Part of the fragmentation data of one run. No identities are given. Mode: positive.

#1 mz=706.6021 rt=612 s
strong (>30%): 703.585 704.586 706.600
medium (5-30%): 142.940
weak (<5%): 283.261 299.185 309.274 495.262 551.329

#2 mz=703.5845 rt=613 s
strong (>30%): 703.583
medium (5-30%): 309.279
weak (<5%): 107.084 110.103 163.044 281.247 283.266 284.262 291.111 297.258 310.281 311.294 312.297 313.296 353.321 635.500 701.484 701.524

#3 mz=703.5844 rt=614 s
strong (>30%): 703.585
medium (5-30%): 283.260 309.278
weak (<5%): 190.965 284.268 309.000 310.284 311.285 312.305 325.211 424.420 495.270 534.450 633.502 700.557 701.390 701.483 701.557

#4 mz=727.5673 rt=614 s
strong (>30%): 309.278 685.432 727.570
medium (5-30%): 283.264 686.443 687.439
weak (<5%): 164.918 195.171 269.233 277.196 310.281 311.295 425.425 430.196 703.452 724.600 725.538 725.602

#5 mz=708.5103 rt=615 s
strong (>30%): 495.266 496.268 551.328 552.331 607.390 663.452
medium (5-30%): 439.201 440.207 497.273 553.334 608.394 609.400 664.454 705.597 706.599
weak (<5%): 665.459

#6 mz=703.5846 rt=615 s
strong (>30%): 703.583
medium (5-30%): 283.265 309.279 495.264 551.325 607.393 663.464
weak (<5%): 106.949 263.234 310.281 327.219 423.421 533.446 607.518 633.511 700.560 701.476 701.565

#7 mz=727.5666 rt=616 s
strong (>30%): 685.434 686.436
medium (5-30%): 309.278 687.435 727.561
weak (<5%): 496.258

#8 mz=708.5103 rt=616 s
strong (>30%): 495.265 551.327 552.330 607.389 663.450
medium (5-30%): 439.202 440.204 496.268 553.333 608.393 664.454 705.595 706.603
weak (<5%): 383.138 497.271 609.397 665.457

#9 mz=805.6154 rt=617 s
strong (>30%): 142.940 805.619
medium (5-30%): 211.038 283.263 307.262 311.288 312.315 617.507 737.465 739.462 801.576 802.597 803.567 803.647
weak (<5%): 140.068 251.161 373.186 714.540

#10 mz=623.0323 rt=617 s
strong (>30%): 413.974 475.994 540.008 558.008 623.031
medium (5-30%): 287.954 289.941 331.952 351.961 393.969 395.969 415.973 455.989 478.003 541.007 559.007 620.492 621.498

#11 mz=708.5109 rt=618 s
strong (>30%): 495.266 551.328 607.389 705.598
medium (5-30%): 439.203 440.205 496.270 497.268 552.331 608.397 663.452 664.457 706.601
weak (<5%): 142.937 363.174 553.337 609.391 704.588

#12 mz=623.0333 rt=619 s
strong (>30%): 477.991 540.003 558.016 623.031
medium (5-30%): 168.000 267.935 289.942 309.954 331.951 352.937 393.968 413.973 415.967 455.980 457.979 476.000 541.005 621.524

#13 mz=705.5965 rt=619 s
strong (>30%): 703.582 705.598
medium (5-30%): 439.204 495.260 551.331 552.328 607.391 608.403 663.451
weak (<5%): 142.937 167.177 305.156 496.268 499.413 634.499 635.531 664.465 702.483

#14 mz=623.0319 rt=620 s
strong (>30%): 393.970 455.993 476.004 477.987 540.007 558.013 623.030
medium (5-30%): 248.985 269.938 285.951 287.946 289.941 311.942 331.955 334.929 351.956 620.494 621.506

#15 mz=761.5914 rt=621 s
strong (>30%): 142.937 617.509 761.588
medium (5-30%): 100.113 311.294 618.510 619.518 643.524 644.527 759.570
weak (<5%): 111.075 156.074 298.280 309.276 340.931 367.203 657.504 720.990

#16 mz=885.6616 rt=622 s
strong (>30%): 885.663
medium (5-30%): 255.231 283.263 284.265 311.296
weak (<5%): 138.027 188.075 240.131 251.119 256.231 273.123 287.148 324.998 354.065 354.302 367.360 789.598 868.981

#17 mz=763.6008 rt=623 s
strong (>30%): 142.937 761.589 763.606
medium (5-30%): 224.138 227.194 241.143 313.294 339.285 351.198 367.183 383.213 479.338 481.344 617.505 618.515 643.528 644.545 760.584

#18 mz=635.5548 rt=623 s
strong (>30%): 635.556
medium (5-30%): 377.274 379.286 633.505
weak (<5%): 151.155 183.794 214.012 214.961 241.097 283.261 315.990 339.295 345.243 365.140 453.289 564.459 577.476 633.436

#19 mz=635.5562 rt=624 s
strong (>30%): 635.557
medium (5-30%): 379.284 633.533
weak (<5%): 135.004 162.049 189.015 283.071 293.134 298.279 299.316 301.160 321.235 334.196 337.272 351.260 467.321 538.542 633.385

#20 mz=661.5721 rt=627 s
strong (>30%): 661.573
medium (5-30%): 267.122
weak (<5%): 135.122 206.092 226.957 241.916 283.266 284.258 356.280 362.213 379.276 387.210 393.200 407.177 425.070 551.324 658.451 659.516

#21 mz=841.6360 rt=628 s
strong (>30%): 841.633
medium (5-30%): 96.081 255.231 256.230 585.385 837.676 838.688 839.679
weak (<5%): 116.114 211.135 227.127 228.203 284.268 311.310 312.297 347.147 587.413 590.486

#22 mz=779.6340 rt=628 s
strong (>30%): 779.636
medium (5-30%): 523.361
weak (<5%): 177.112 216.957 243.127 262.256 263.261 267.160 283.256 306.889 350.184 383.212 577.479 615.489 637.978 722.633 741.522 777.583

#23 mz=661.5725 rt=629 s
strong (>30%): 661.573
weak (<5%): 157.053 176.065 177.114 190.906 198.993 233.160 251.002 267.119 269.247 283.257 311.275 311.299 323.263 523.255 590.471 659.454 659.528

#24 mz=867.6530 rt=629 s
strong (>30%): 867.654
medium (5-30%): 255.231 283.259 309.276
weak (<5%): 142.937 253.217 256.238 284.262 303.227 310.290 311.299 458.273 529.324 578.021 589.481 605.363 611.408 633.541

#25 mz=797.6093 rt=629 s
strong (>30%): 797.609
weak (<5%): 164.920 177.071 211.092 255.233 256.232 257.244 271.078 272.040 283.261 284.267 307.242 309.273 388.203 389.163 559.509 563.426 663.555

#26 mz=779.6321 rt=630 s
strong (>30%): 779.629
medium (5-30%): 262.254
weak (<5%): 225.077 234.971 255.234 269.076 277.211 283.258 295.265 312.297 367.225 369.193 601.355 615.505 707.531 711.514 775.626 777.603

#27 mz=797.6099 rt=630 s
strong (>30%): 797.610
weak (<5%): 255.232 256.234 283.261 284.265 661.547 795.628

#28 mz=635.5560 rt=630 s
strong (>30%): 635.556
medium (5-30%): 633.542
weak (<5%): 117.134 123.038 162.057 164.923 184.981 199.000 243.943 284.274 311.310 345.222 355.389 379.282 380.286 501.194 564.463 632.536

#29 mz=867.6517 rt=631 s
strong (>30%): 867.656
weak (<5%): 176.071 185.075 200.955 225.182 259.155 283.258 289.108 309.274 311.282 349.267 359.175 383.239 437.422 447.224 611.401 643.527 865.600

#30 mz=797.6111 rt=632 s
strong (>30%): 797.610
weak (<5%): 121.107 163.003 227.200 228.201 253.096 255.232 283.264 284.262 311.286 312.284 313.038 385.218 463.193 481.348 675.568 793.610 795.627

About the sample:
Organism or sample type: Actinomycetes
Title: T ISH SEVEN STRAIN MODELLING
MassIVE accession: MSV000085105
